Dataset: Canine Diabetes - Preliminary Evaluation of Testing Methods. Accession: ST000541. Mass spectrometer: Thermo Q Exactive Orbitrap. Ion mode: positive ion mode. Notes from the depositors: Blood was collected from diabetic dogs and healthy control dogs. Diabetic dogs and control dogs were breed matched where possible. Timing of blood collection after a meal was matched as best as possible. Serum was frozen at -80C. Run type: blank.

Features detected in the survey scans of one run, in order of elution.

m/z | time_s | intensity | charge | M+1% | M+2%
89.5066 | 422 | 6.3e5 | - | - | -
256.1747 | 424 | 2.6e5 | 1 | 11 | -
239.1481 | 424 | 3.2e5 | - | - | -
208.1326 | 424 | 1.6e5 | 1 | 19 | -
136.0728 | 424 | 1.1e5 | - | - | -
284.2060 | 424 | 9.2e4 | - | - | -
261.1301 | 424 | 3.0e5 | 1 | 13 | -
102.0622 | 425 | 1.2e5 | - | - | -
126.0387 | 425 | 6.6e4 | - | - | -
90.5495 | 425 | 7.5e4 | - | - | -
201.1098 | 426 | 8.6e4 | - | - | -
102.0546 | 426 | 9.3e4 | - | - | -
211.0943 | 427 | 7.3e4 | - | - | -
129.1020 | 428 | 1.4e5 | - | - | -
100.0289 | 428 | 2.3e5 | - | - | -
102.0068 | 430 | 1.4e5 | - | - | -
102.0052 | 432 | 1.3e5 | - | - | -
181.0834 | 433 | 1.2e5 | - | - | -
203.0909 | 433 | 9.5e4 | - | - | -
177.1129 | 435 | 7.0e4 | - | - | -
159.0648 | 436 | 1.2e5 | - | - | -
90.5068 | 437 | 1.3e5 | - | - | -
124.0392 | 438 | 9.4e4 | - | - | -
144.0805 | 439 | 8.5e4 | - | - | -
283.1743 | 439 | 2.1e5 | 1 | 13 | -
300.2007 | 440 | 5.5e5 | 1 | 14 | -
305.1561 | 440 | 2.6e5 | 1 | 16 | -
328.2316 | 440 | 7.7e4 | - | - | -
102.0069 | 440 | 1.5e5 | - | - | -
92.5222 | 441 | 4.2e5 | - | - | -
192.1377 | 441 | 6.2e5 | 1 | 15 | -
225.1092 | 441 | 1.9e5 | - | - | -
174.1122 | 442 | 8.9e4 | - | - | -
90.5067 | 443 | 1.2e5 | - | - | -
302.1951 | 443 | 7.0e4 | - | - | -
179.1273 | 443 | 1.0e5 | - | - | -
201.1100 | 443 | 7.5e4 | - | - | -
167.0696 | 443 | 7.2e4 | - | - | -
90.5063 | 443 | 1.2e5 | - | - | -
102.0611 | 445 | 1.6e5 | - | - | -
